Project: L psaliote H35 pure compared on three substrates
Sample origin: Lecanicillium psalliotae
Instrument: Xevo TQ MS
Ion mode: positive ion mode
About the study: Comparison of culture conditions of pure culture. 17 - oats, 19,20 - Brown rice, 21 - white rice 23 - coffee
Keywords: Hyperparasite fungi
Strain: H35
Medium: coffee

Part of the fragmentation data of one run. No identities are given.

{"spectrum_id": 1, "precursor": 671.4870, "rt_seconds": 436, "mz": [671.482,583.399,407.165,584.402,606.455,542.390,653.466,517.343,321.164,597.400,391.238,532.363,569.423,361.236,628.504,296.136,533.365,254.155,653.495,631.449,109.100,396.188,557.391,584.419,633.466,429.226,187.082,488.356,171.116,278.087,337.220,431.264,633.432,629.483,187.148,611.596], "rel_int": [100,46,12,11,11,8,6,6,6,6,6,6,5,5,5,5,5,5,5,5,5,4,4,4,4,4,4,4,4,4,4,4,4,4,4,4]}

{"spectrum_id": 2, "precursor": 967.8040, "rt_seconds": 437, "mz": [687.505,353.271,671.517,672.531,689.540,620.411,312.148,402.991,412.177,413.191,488.239,341.005,398.166,637.481,754.523,881.250,935.333], "rel_int": [100,91,62,48,41,36,30,28,28,28,25,25,24,23,23,23,23]}

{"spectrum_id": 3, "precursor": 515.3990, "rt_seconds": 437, "mz": [403.247,176.074,404.238,459.305,191.086,403.231,497.405,191.073,460.295,349.146,281.055,175.060,258.114,475.179,175.086,258.146,193.105,174.059,347.170,509.349,405.258,158.058,174.099,254.180,498.409,322.253,180.068,482.375,275.178,431.193,145.074,367.358,160.077,499.399,207.036,232.065], "rel_int": [100,79,69,64,60,59,48,41,34,27,26,25,24,24,22,21,19,19,18,18,17,16,12,12,11,11,11,10,10,9,8,8,8,8,8,8]}

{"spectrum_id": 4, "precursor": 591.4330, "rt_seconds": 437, "mz": [591.438,262.253,213.064,229.095,335.221,560.405,277.156,354.206,171.116,240.244,195.051,559.427,280.267,235.154,531.430,293.152,313.280,279.175,295.157,535.333,226.115,195.097,573.449,311.188,511.401,198.130,363.252,559.404,572.553,133.100,252.098,549.416,149.132,250.249,253.168,320.228], "rel_int": [100,34,24,22,21,20,14,13,12,12,11,11,11,10,10,10,10,10,10,10,9,9,9,8,8,8,8,8,7,7,7,7,7,7,7,7]}

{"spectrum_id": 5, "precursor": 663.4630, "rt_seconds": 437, "mz": [663.463,621.470,547.396,622.474,407.220,507.360,607.390,622.450,623.482,277.157,168.142,623.455,607.415,157.077,495.266,256.110,443.249,203.097,255.110,621.761,349.169,123.086,334.212,227.104,584.461,507.387,624.444,645.477,646.611,622.537,406.221,631.407,408.283,351.276,163.143,412.251], "rel_int": [100,7,3,2,2,2,2,2,2,1,1,1,1,1,1,1,1,1,1,1,1,1,1,1,1,1,1,1,1,1,1,1,1,1,1,1]}

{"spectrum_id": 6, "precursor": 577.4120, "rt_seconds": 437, "mz": [559.406,240.105,239.118,562.412,537.346,255.106,536.380,535.394,560.419,536.402,121.099,298.180,561.402,541.389,173.101,155.085,131.081,279.166,241.098,255.119,195.076,281.183,575.406,531.388,375.267,495.368,145.104,562.444,148.117,267.115,279.180,371.269,535.376,374.286,513.349,537.937], "rel_int": [100,59,56,50,47,45,43,37,36,32,32,32,32,31,30,29,28,25,25,24,23,22,22,20,20,20,19,19,19,18,17,17,17,16,16,16]}

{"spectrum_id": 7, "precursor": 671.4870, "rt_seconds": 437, "mz": [671.483,333.259,622.445,606.443,206.103,337.270,296.170,531.369,391.277,631.433,89.060,399.289,556.179,301.172,583.395,579.427,611.472,583.375,251.185,309.183,654.492,267.175,427.355,653.532,434.283,293.196,97.107,296.129,298.138,610.512,397.221,161.094,640.452,557.389,334.097,400.212], "rel_int": [100,12,10,10,9,8,8,8,7,7,7,7,7,7,6,6,6,6,6,6,6,6,6,5,5,5,5,5,5,5,5,4,4,4,4,4]}

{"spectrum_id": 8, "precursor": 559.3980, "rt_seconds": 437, "mz": [281.187,159.066,279.171,540.530,519.414,459.295,157.062,541.396,173.127,515.368,517.377,520.421,172.088,131.089,282.197,95.083,131.052,79.057,357.289,425.337,199.151,197.088,541.513,173.094,145.063,403.234,498.423,184.086,235.114,159.083,147.070,225.134,531.359,191.144,412.308,420.348], "rel_int": [100,67,54,45,34,27,25,23,19,19,18,17,17,16,16,15,13,13,13,12,12,12,12,12,10,10,10,10,10,10,9,9,9,9,9,9]}

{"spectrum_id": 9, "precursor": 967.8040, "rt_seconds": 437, "mz": [415.026,687.554,687.518,671.519,354.267,340.098,356.082,227.175,575.196,704.565,506.182,416.043,672.514,671.829,184.136,922.434,228.056,915.063,893.561,534.968,357.060,542.255,429.094,283.239,489.072,593.519,219.082,965.742,618.521,510.388,680.424,944.664,400.985,673.550,73.046,391.190], "rel_int": [100,98,89,85,58,51,50,50,47,47,46,45,43,41,40,40,39,39,37,36,34,34,33,32,32,31,30,29,28,28,27,27,27,27,25,24]}

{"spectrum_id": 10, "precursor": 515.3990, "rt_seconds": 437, "mz": [403.237,459.309,497.412,176.075,191.079,174.053,404.231,498.405,404.256,193.097,192.097,331.093,460.301,242.096,192.082,347.177,79.054,175.067,340.352,348.176,195.071,472.412,418.795,444.373,366.390,258.159,125.111,160.072,163.064,188.107,238.084,230.091,260.237,433.213,506.375,173.071], "rel_int": [100,60,44,40,38,27,25,20,15,15,14,13,11,10,9,9,8,8,8,7,7,7,6,6,6,5,5,5,5,5,5,5,5,5,5,4]}

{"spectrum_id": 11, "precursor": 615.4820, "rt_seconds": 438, "mz": [575.384,297.143,145.067,262.254,336.197,315.224,523.443,536.391,135.074,597.484,133.088,415.244,311.165,503.420,263.242,277.162,257.165,522.230,489.373,271.243,433.270,455.375,199.078,81.074,241.196,295.175,123.115,541.455,280.143,225.093,227.157,221.230,440.356,161.135,276.263,279.133], "rel_int": [100,64,57,54,44,43,42,41,41,38,38,36,36,35,34,33,32,32,31,29,28,28,28,27,27,26,26,25,25,24,24,23,23,23,23,23]}

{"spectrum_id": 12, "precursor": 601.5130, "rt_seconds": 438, "mz": [601.519,582.547,583.536,583.554,564.537,282.276,265.257,563.545,564.512,584.548,283.281,301.289,562.541,264.271,91.055,245.225,584.575,565.536,300.288,212.105,297.153,95.087,563.401,145.097,264.230,81.073,163.152,347.166,282.290,527.467,263.238,340.288,319.300,262.255,566.554,318.209], "rel_int": [100,46,15,10,10,9,7,4,4,4,4,3,3,3,3,3,3,3,3,2,2,2,2,2,2,2,2,2,2,2,2,2,2,2,2,2]}

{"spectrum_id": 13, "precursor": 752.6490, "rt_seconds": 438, "mz": [752.639,262.254,488.411,488.381,572.529,572.553,500.380,135.109,489.374,500.405,263.257,280.266,376.251,474.370,311.315,328.313,590.548,489.407,723.496,215.148,93.072,473.353,486.388,345.096,350.299,720.580,573.568,184.073,645.371,344.147,573.543,136.080,561.550,722.459,720.487,574.562], "rel_int": [100,9,7,5,3,3,2,2,2,2,2,2,2,2,1,1,1,1,1,1,1,1,1,1,1,1,1,1,1,1,1,1,1,1,1,1]}

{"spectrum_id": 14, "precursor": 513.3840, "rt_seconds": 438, "mz": [191.082,173.070,174.055,175.089,176.072,459.303,495.395,459.279,404.247,162.054,155.055,404.230,497.418,460.303,327.201,285.155,499.369,471.344,91.055,249.149,163.058,162.066,153.071,192.089,181.200,193.101,149.070,256.098,176.092,497.444,174.096,160.076,458.294,403.213,194.100,187.091], "rel_int": [100,37,35,30,23,14,13,8,7,7,6,6,6,6,6,5,5,5,5,4,4,4,4,4,4,4,4,3,3,3,3,3,3,3,3,3]}

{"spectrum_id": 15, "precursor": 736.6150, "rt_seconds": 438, "mz": [736.606,474.382,475.386,498.373,480.367,456.357,457.352,534.341,718.590,419.295,262.237,311.160,538.369,677.515,577.527,638.471,566.410,499.422,706.487,352.203,329.181,720.509,614.430,439.371,529.374,635.461,403.285,571.984,80.060,214.161,361.178,453.218,734.673,330.226,734.639], "rel_int": [100,8,7,3,3,3,2,2,2,2,2,2,2,2,2,2,2,1,1,1,1,1,1,1,1,1,1,1,1,1,1,1,1,1,1]}

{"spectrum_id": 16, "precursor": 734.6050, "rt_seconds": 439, "mz": [474.371,498.370,472.360,480.370,474.355,701.505,165.096,696.491,185.071,692.474,219.121,647.462,514.317,715.394,299.035,426.363,205.182,613.465,694.475,404.195,341.302,673.506,290.157,295.172,540.211,701.359,353.247,463.195,501.810,642.435,694.502,693.503,317.092,719.537,139.064], "rel_int": [100,89,63,42,42,32,32,31,29,29,26,24,23,22,22,21,21,21,21,20,19,19,19,19,19,18,18,18,18,18,18,17,17,17,17]}

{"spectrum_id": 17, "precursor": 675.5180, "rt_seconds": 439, "mz": [675.515,637.439,379.288,379.271,395.269,600.506,381.181,339.251,360.191,401.228,507.372,575.510,339.273,238.087,145.104,305.186,635.464,257.225,267.170,584.432,319.192,279.169,631.471,181.129,176.070,313.182,660.451,657.489,217.200,278.211,380.284,260.177,395.477,81.066,335.215,92.067], "rel_int": [100,11,9,5,5,4,3,3,2,2,2,2,1,1,1,1,1,1,1,1,1,1,1,1,1,1,1,1,1,1,1,1,1,1,1,1]}

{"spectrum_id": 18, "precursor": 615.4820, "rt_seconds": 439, "mz": [597.491,598.488,262.254,245.224,335.254,575.369,575.391,133.102,358.306,311.167,145.068,285.146,523.453,431.350,261.216,312.164,251.143,576.392,251.187,259.210,599.509,250.249,337.267,239.239,319.257,299.273,360.207,275.232,405.369,175.147,109.099,119.084,253.162,531.448,283.259,276.265], "rel_int": [100,98,76,70,56,56,55,46,46,45,42,42,41,39,38,38,38,37,36,35,34,34,28,27,27,27,26,26,25,25,24,24,24,24,23,23]}

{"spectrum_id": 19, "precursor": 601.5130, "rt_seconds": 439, "mz": [601.516,582.544,583.550,282.279,300.292,564.536,264.268,565.539,252.264,562.543,121.101,546.528,584.545,262.253,263.239,563.539,245.226,265.277,583.587,253.169,319.259,283.282,313.195,173.092,301.296,247.244,243.176,265.257,584.516,86.062,150.137,312.161,253.273,544.305,245.189,417.324], "rel_int": [100,70,39,29,12,11,10,9,7,7,6,5,4,4,4,4,4,4,3,3,3,3,3,3,3,3,2,2,2,2,2,2,2,2,2,2]}

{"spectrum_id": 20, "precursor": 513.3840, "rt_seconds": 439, "mz": [191.081,176.076,173.071,174.052,497.404,162.055,422.360,175.083,156.062,366.349,160.073,495.416,387.166,285.265,193.096,192.084,439.347,377.333,176.058,232.097,175.047,174.073,133.081,164.105,189.080,496.242,367.340,475.360,176.976,432.096,256.134,104.044,234.129,496.399,216.053,473.338], "rel_int": [100,49,44,33,29,28,21,19,18,14,12,12,10,9,9,8,8,7,7,6,6,6,6,6,5,5,5,5,5,5,5,5,5,5,5,4]}

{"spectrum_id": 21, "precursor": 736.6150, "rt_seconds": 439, "mz": [736.610,474.368,474.388,498.380,480.379,511.388,360.217,473.371,705.503,615.499,409.354,650.475,704.518,149.109,155.089,377.313,472.353,236.162,696.501,697.466,345.261,693.433,700.559,718.547,451.239,719.556,352.203,695.500,294.202,367.296,553.405,480.364,609.350,718.498,95.088], "rel_int": [100,5,5,3,3,2,2,2,2,2,2,2,2,2,2,2,2,2,2,2,2,2,2,2,1,1,1,1,1,1,1,1,1,1,1]}

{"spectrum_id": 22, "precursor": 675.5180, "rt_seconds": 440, "mz": [675.515,379.284,637.438,599.504,337.167,673.492,363.184,618.423,213.126,601.456,659.456,657.478,660.477,588.553,659.517,309.189,617.430,421.230,109.104,577.331,186.997,239.096,287.169,613.463,392.248,237.229,562.407,673.541,267.177,661.475,149.124,164.009,320.267,125.099,335.137,254.160], "rel_int": [100,6,6,5,4,3,3,3,3,3,3,2,2,2,2,2,2,2,2,2,2,2,2,2,2,1,1,1,1,1,1,1,1,1,1,1]}

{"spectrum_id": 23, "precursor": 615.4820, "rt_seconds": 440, "mz": [597.492,598.487,536.396,133.085,537.397,523.442,597.518,339.289,279.134,261.218,262.255,531.412,485.333,519.393,415.253,397.313,345.320,89.062,255.172,584.433,253.152,419.290,375.305,542.462,545.413,363.250,177.114,171.123,276.138,397.341,503.382,575.379,599.073,147.078,223.209,277.164], "rel_int": [100,82,60,53,52,51,51,50,49,47,45,38,36,34,33,32,31,30,28,28,28,28,28,28,27,27,26,25,25,24,23,23,23,23,22,22]}

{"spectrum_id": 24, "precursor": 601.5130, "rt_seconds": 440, "mz": [601.516,582.546,583.546,282.281,564.533,300.288,265.258,282.268,584.546,264.267,565.544,283.282,546.522,318.300,252.267,135.118,93.070,565.522,562.534,283.295,401.382,563.364,528.490,265.280,301.293,177.164,263.231,547.530,282.313,546.544,302.296,510.472,105.071,181.100,245.229,585.568], "rel_int": [100,73,45,25,18,15,14,11,10,9,8,5,5,4,4,4,4,3,3,3,3,3,2,2,2,2,2,2,2,2,2,2,2,2,2,2]}

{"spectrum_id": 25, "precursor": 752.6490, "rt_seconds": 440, "mz": [752.642,488.397,500.393,444.220,482.385,262.253,137.101,474.370,542.537,489.395,471.386,574.560,514.405,470.381,639.252,337.945,660.512,376.177,441.195,460.963,502.406,535.406,455.376,503.413,573.544,187.063,86.098,735.491,623.460,322.313,378.233,245.230,267.179,737.521,176.109,211.075], "rel_int": [100,10,3,3,2,2,1,1,1,1,1,1,1,1,1,1,1,1,1,1,1,1,1,1,1,1,1,1,1,1,1,1,1,1,1,1]}

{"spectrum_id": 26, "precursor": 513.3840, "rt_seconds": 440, "mz": [191.079,174.056,173.074,176.071,175.089,497.423,471.343,146.063,192.075,155.060,162.053,177.075,175.049,193.095,403.065,258.156,174.083,164.077,176.179,501.243,149.067,176.090,366.347,248.130,484.419,497.370,498.404,159.085,471.395,498.383,160.077,496.383,193.105,475.979,328.195,495.423], "rel_int": [100,31,30,27,25,21,12,9,9,8,7,7,7,7,6,6,6,6,5,5,5,5,5,5,5,4,4,4,4,4,3,3,3,3,3,3]}

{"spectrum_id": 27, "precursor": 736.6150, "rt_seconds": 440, "mz": [736.610,474.383,695.504,695.469,696.481,498.366,475.383,473.370,701.205,308.322,499.386,698.408,709.511,652.496,187.090,583.842,578.295,698.512,483.407,705.508,663.099,500.402,580.270,675.521,498.391,122.092,698.447,608.461,381.223,502.337,599.430,695.422,377.344,654.471,706.560], "rel_int": [100,13,5,3,3,3,3,3,2,2,2,2,2,2,2,2,1,1,1,1,1,1,1,1,1,1,1,1,1,1,1,1,1,1,1]}

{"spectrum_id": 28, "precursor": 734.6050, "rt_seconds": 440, "mz": [734.601,498.369,474.377,498.392,695.506,695.475,696.494,696.469,531.402,456.366,299.110,418.304,700.483,209.088,415.267,724.131,407.179,457.349,472.352,662.397,330.236,671.484,648.490,697.482,306.199,715.541,695.444,252.181,636.480,135.077,491.263,309.150,582.441,591.438,660.474,455.299], "rel_int": [100,28,26,25,23,22,16,13,12,10,9,9,9,9,8,8,8,7,7,7,7,7,7,7,6,6,6,6,6,6,6,6,6,6,6,6]}

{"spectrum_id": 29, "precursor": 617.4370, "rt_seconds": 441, "mz": [536.392,617.435,262.257,578.505,507.452,325.140,578.528,615.523,308.110,601.501,337.266,456.405,253.199,545.524,377.297,615.481,577.336,177.167,181.116,288.245,251.140,598.507,336.176,528.493,505.388,338.276,291.272,419.292,598.529,578.474,601.575,600.580,337.289,130.065,409.216,437.423], "rel_int": [100,80,68,53,41,32,31,31,27,26,25,23,23,23,21,21,21,20,20,20,18,18,18,18,18,17,17,17,17,17,17,15,15,15,15,15]}

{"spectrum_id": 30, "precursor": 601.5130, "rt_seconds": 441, "mz": [582.545,601.521,282.279,583.548,300.292,264.269,564.530,283.279,565.537,265.248,584.545,265.260,252.267,318.304,564.560,245.227,81.070,546.517,566.549,545.485,585.554,263.236,547.522,301.285,147.114,562.546,319.305,247.246,131.083,270.287,563.408,121.101,284.292,582.597,528.494,301.153], "rel_int": [100,77,53,46,22,18,13,12,11,10,7,5,5,5,4,4,4,4,3,3,3,3,3,3,2,2,2,2,2,2,2,2,2,2,2,2]}

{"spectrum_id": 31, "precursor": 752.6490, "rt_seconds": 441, "mz": [752.638,488.393,500.388,489.397,375.302,470.377,121.098,482.391,385.307,597.402,672.438,734.516,144.062,713.486,345.258,509.399,714.479,456.368,181.092,721.483,159.115,668.445,581.432,577.519,527.543,194.103,397.308,572.556,262.259,566.431,373.113,406.215,735.492,509.415,454.221,500.467], "rel_int": [100,11,3,2,2,2,2,1,1,1,1,1,1,1,1,1,1,1,1,1,1,1,1,1,1,1,1,1,1,1,1,1,1,1,1,1]}

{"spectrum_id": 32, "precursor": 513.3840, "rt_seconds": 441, "mz": [173.072,191.081,497.415,175.087,174.054,175.064,475.010,174.082,173.082,174.067,159.073,366.335,277.161,192.067,205.183,234.175,133.092,193.098,498.417,497.351,160.076,497.370,192.084,276.169,340.353,443.329,367.337,190.109,252.095,176.079,234.125,146.063,474.419,202.085,406.106], "rel_int": [100,86,46,34,24,21,19,18,18,17,16,14,11,11,10,10,9,9,9,8,8,8,8,8,8,8,7,7,7,7,6,6,6,6,5]}

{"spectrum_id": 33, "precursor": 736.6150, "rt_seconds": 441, "mz": [736.611,695.483,474.380,696.504,696.477,474.401,706.495,705.482,658.511,498.381,500.382,236.140,721.520,359.237,551.392,380.310,364.208,395.363,186.105,475.382,269.119,719.461,386.234,315.122,708.497,202.085,195.078,308.156,613.487,239.147,294.168,267.157,339.274,734.594,163.148,332.137], "rel_int": [100,33,25,12,8,7,6,5,5,4,4,3,3,2,2,2,2,2,2,2,2,2,2,2,2,2,2,2,2,2,2,2,2,2,1,1]}

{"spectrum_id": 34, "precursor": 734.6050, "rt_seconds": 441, "mz": [695.487,696.475,474.383,695.458,474.360,613.468,184.069,375.178,334.193,695.547,696.509,475.410,157.066,582.446,313.177,279.175,498.388,271.089,535.408,636.422,640.480,177.057,610.355,236.151,331.229,652.402,667.494,499.395,576.279,456.365,472.366,236.163,363.157,718.444,121.078,299.194], "rel_int": [100,62,40,36,30,29,21,19,18,17,17,17,16,15,15,14,14,13,13,13,13,12,12,12,12,11,11,11,11,11,11,10,10,9,9,9]}

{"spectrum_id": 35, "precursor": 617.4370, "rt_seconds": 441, "mz": [262.261,337.279,600.576,601.513,536.403,276.264,598.508,452.377,602.511,615.495,250.243,262.239,598.488,443.421,383.235,524.456,159.107,567.427,277.153,584.379,579.400,261.227,309.189,560.466,579.504,492.391,336.263,453.348,524.437,171.084,117.069,248.108,559.471,437.354,537.409,565.393], "rel_int": [100,75,46,44,42,38,37,36,33,32,32,29,28,28,28,26,26,26,25,25,25,24,23,23,23,23,23,22,21,21,20,20,19,18,18,18]}

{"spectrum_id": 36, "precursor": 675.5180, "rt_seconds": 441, "mz": [675.509,634.482,379.283,637.428,633.466,599.492,673.480,595.432,93.072,600.474,597.444,637.460,266.083,599.745,573.436,279.236,615.470,338.284,91.058,557.407,633.419,352.234,497.500,633.346,376.273,263.229,454.789,149.131,284.072,295.183,337.281,265.166,209.085,422.364,659.541,327.290], "rel_int": [100,8,6,5,5,4,4,3,3,3,2,2,2,2,2,2,2,2,2,2,2,2,2,2,2,2,2,2,2,2,2,2,2,1,1,1]}

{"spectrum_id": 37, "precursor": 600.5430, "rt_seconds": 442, "mz": [582.546,282.278,583.548,564.533,264.269,300.288,265.254,584.554,283.288,565.535,546.512,283.273,546.531,318.305,545.498,266.258,434.389,301.295,547.516,562.533,135.119,534.516,413.447,548.529,93.069,584.592,571.027,123.118,342.303,295.267,95.087,171.109,252.269,582.641,527.484,293.148], "rel_int": [100,35,34,16,16,14,7,6,5,5,4,3,3,3,3,2,2,2,2,2,2,2,2,2,1,1,1,1,1,1,1,1,1,1,1,1]}

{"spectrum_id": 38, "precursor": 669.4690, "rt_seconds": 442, "mz": [669.469,300.295,650.637,300.281,282.283,290.133,263.130,119.088,147.120,639.479,650.670,307.167,571.429,264.107,632.612,652.571,627.349,628.380,412.239,301.292,604.448,228.127,407.287,270.278,187.088,298.150,627.489,630.463,311.255,128.063,341.213], "rel_int": [100,2,1,1,1,1,1,1,1,1,1,1,1,1,1,1,1,1,1,1,1,1,1,1,1,1,1,1,1,1,1]}

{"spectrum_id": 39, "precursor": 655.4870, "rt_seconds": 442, "mz": [655.489,375.254,319.221,375.236,376.255,313.180,119.080,521.452,221.107,645.657], "rel_int": [100,2,1,1,1,1,1,1,1,1]}

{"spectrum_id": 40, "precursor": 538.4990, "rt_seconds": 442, "mz": [485.309,485.329,133.084,327.201,174.055,284.287,499.421,173.065,109.029,429.256,328.214,177.097,160.078,200.233,273.268,272.262,266.281,509.404,521.498,282.134,497.330,254.286,403.129,135.116,230.141,226.096,230.114,520.516,256.112,486.323,522.077], "rel_int": [100,77,57,42,39,31,24,23,22,20,19,18,16,16,14,14,13,13,13,13,13,12,12,12,12,12,11,10,9,9,8]}
